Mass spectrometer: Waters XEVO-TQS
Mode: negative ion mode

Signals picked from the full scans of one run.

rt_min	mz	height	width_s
0.75	194.587	2.1e6	55
0.75	146.558	1.4e6	22
0.75	146.622	1.4e6	37
0.75	255.357	1.2e6	16
0.78	324.769	4.2e6	10
0.78	339.240	1.7e6	35
0.82	195.228	2.3e6	43
0.82	155.075	2.1e6	37
0.82	335.078	8.7e5	18
0.85	190.745	1.6e6	20
0.85	255.485	1.4e6	45
0.88	194.907	1.9e6	47
0.88	283.660	1.4e6	27
0.92	96.861	1.8e6	27
0.92	255.614	1.6e6	22
0.92	297.235	1.1e6	24
0.92	296.915	1.1e6	12
0.95	283.340	1.2e6	18
0.95	96.669	1.1e6	31
1.02	338.664	1.0e6	22
1.02	154.947	9.9e5	24
1.05	314.076	2.1e6	16
1.05	339.432	1.8e6	43
1.05	195.356	1.1e6	12
1.09	172.430	2.5e6	29
1.09	311.707	1.7e6	39
1.09	339.496	1.5e6	22
1.09	254.973	1.4e6	24
1.09	292.945	9.3e5	16
1.16	116.779	1.5e6	31
1.16	191.129	1.3e6	71
1.16	296.851	1.2e6	43
1.19	154.755	1.9e6	29
1.19	96.605	1.4e6	18
1.19	155.203	1.3e6	14
1.22	254.909	2.2e6	27
1.22	311.643	2.1e6	31
1.22	96.797	1.6e6	16
1.22	94.428	1.6e6	57
1.22	313.884	1.5e6	39
1.22	168.908	1.0e6	18
1.26	219.177	3.0e6	12
1.26	283.212	2.1e6	45
1.26	147.198	2.0e6	31
1.26	324.641	1.9e6	20
1.26	116.587	9.6e5	22
1.29	194.971	1.7e6	18
1.29	313.948	1.5e6	16
1.29	254.845	1.4e6	16
1.29	338.920	1.2e6	10
1.29	314.140	1.2e6	39
1.29	327.202	1.2e6	16
1.29	297.684	8.7e5	16
1.33	146.494	2.3e6	59
1.33	282.828	1.6e6	16
1.36	96.925	2.1e6	29
1.36	219.241	1.9e6	20
1.36	254.781	1.6e6	31
1.36	97.246	1.5e6	45
1.36	282.956	1.2e6	29
1.39	134.582	1.5e6	14
1.39	235.635	1.1e6	24
1.43	203.424	1.5e6	8
1.43	313.499	1.2e6	22
1.46	132.661	2.2e6	18
1.46	313.692	1.9e6	16
1.46	339.368	1.9e6	71
1.46	203.745	1.4e6	12
1.46	207.651	1.2e6	29
1.46	235.186	1.2e6	14
1.50	339.112	1.9e6	73
1.50	283.788	1.4e6	22
1.50	339.624	1.3e6	16
1.50	236.275	1.2e6	12
1.50	231.216	1.2e6	20
1.53	339.688	1.6e6	14
1.53	97.053	1.4e6	22
1.53	190.873	1.3e6	14
1.56	310.810	3.1e6	8
1.56	325.730	2.6e6	37
1.56	282.892	2.1e6	16
1.56	334.758	1.9e6	37
1.56	255.357	1.6e6	16
1.56	94.428	1.6e6	18
1.56	314.396	1.4e6	27
1.60	310.682	2.4e6	59
1.60	313.756	1.8e6	41
1.60	194.907	1.6e6	18
1.60	254.845	1.5e6	12
1.60	292.881	1.1e6	12
1.60	236.339	1.1e6	33
1.63	219.113	3.2e6	18
1.63	218.921	1.8e6	57
1.63	116.907	1.4e6	43
1.67	235.186	3.2e6	27
1.67	325.345	2.9e6	104
1.67	255.037	2.4e6	27
1.67	146.942	2.1e6	47
1.67	159.558	1.8e6	27
1.67	116.843	1.8e6	20
1.67	338.856	1.4e6	16
1.70	232.945	4.7e6	49
1.70	232.817	4.1e6	73
1.70	232.369	3.4e6	71
1.70	147.262	2.6e6	24
1.70	154.563	1.6e6	18
1.70	162.184	1.5e6	18
1.70	147.390	1.2e6	16
1.73	233.265	3.1e6	41
1.73	154.883	2.5e6	16
1.73	155.011	2.5e6	163
1.73	159.430	2.3e6	24
1.73	255.485	2.0e6	18
1.73	297.427	1.9e6	20
1.73	293.137	1.8e6	29
1.73	255.101	1.8e6	51
1.73	96.733	1.8e6	57
1.73	134.326	1.7e6	37
1.73	283.596	1.6e6	88
1.77	154.819	2.3e6	14
1.77	146.878	1.9e6	37
1.77	155.267	1.5e6	16
1.77	313.884	1.4e6	8
1.77	236.595	1.2e6	18
1.80	232.433	3.5e6	55
1.80	283.020	2.4e6	31
1.80	160.070	2.4e6	39
1.80	207.907	2.3e6	45
1.80	219.241	2.3e6	12
1.80	159.878	1.5e6	41
1.84	61.253	5.8e6	10
1.84	60.612	5.5e6	102
1.84	61.317	5.3e6	47
1.84	232.753	4.8e6	45
1.84	296.979	2.3e6	33
1.84	213.158	1.8e6	18
1.84	137.080	1.6e6	20
1.84	233.778	1.4e6	14
1.87	234.418	2.5e6	73
1.87	292.689	2.4e6	8
1.87	230.576	2.1e6	33
1.87	218.985	2.0e6	43
1.87	339.304	1.9e6	24
1.90	234.738	4.2e6	18
1.90	232.689	4.1e6	57
1.90	233.009	4.0e6	12
1.90	325.153	3.7e6	31
1.90	234.802	3.5e6	75
1.90	296.723	1.5e6	10
1.90	339.496	1.4e6	29
1.90	293.009	1.3e6	16
1.94	234.994	4.9e6	33
1.94	134.774	3.9e6	104
1.94	205.345	3.4e6	20
1.94	133.109	2.8e6	94
1.94	159.494	2.7e6	71
1.94	236.531	1.7e6	29
1.94	282.828	1.7e6	27
1.94	255.357	1.5e6	29
1.94	97.118	1.3e6	10
1.97	173.134	5.4e6	24
1.97	169.164	2.8e6	96
1.97	146.558	2.8e6	100
1.97	134.454	2.7e6	45
1.97	135.159	2.5e6	114
1.97	204.193	2.3e6	84
1.97	296.851	2.2e6	20
1.97	314.140	2.1e6	10
1.97	187.991	2.0e6	24
1.97	255.165	1.7e6	45
1.97	212.902	1.6e6	37
1.97	214.823	1.3e6	33
1.97	231.344	1.2e6	12
1.97	276.873	9.4e5	18
2.01	147.134	3.4e6	24
2.01	132.853	3.2e6	84
2.01	219.113	2.6e6	18
2.01	132.469	2.6e6	27
2.01	162.056	2.4e6	55
2.01	132.533	2.2e6	55
2.01	147.326	2.2e6	10
2.01	311.515	2.1e6	18
2.01	161.607	2.0e6	16
2.01	162.184	1.9e6	43
2.01	116.779	1.8e6	10
2.01	230.640	1.7e6	59
2.01	134.262	1.0e6	16
2.04	232.881	4.7e6	51
2.04	205.730	4.2e6	37
2.04	205.922	4.0e6	47
2.04	234.674	4.0e6	51
2.04	168.972	3.8e6	14
2.04	132.789	3.7e6	47
2.04	234.930	3.7e6	49
2.04	234.546	3.4e6	41
2.04	132.725	3.4e6	22
2.04	234.482	3.2e6	55
2.04	230.960	2.9e6	53
2.04	159.814	2.9e6	43
2.04	136.568	2.4e6	12
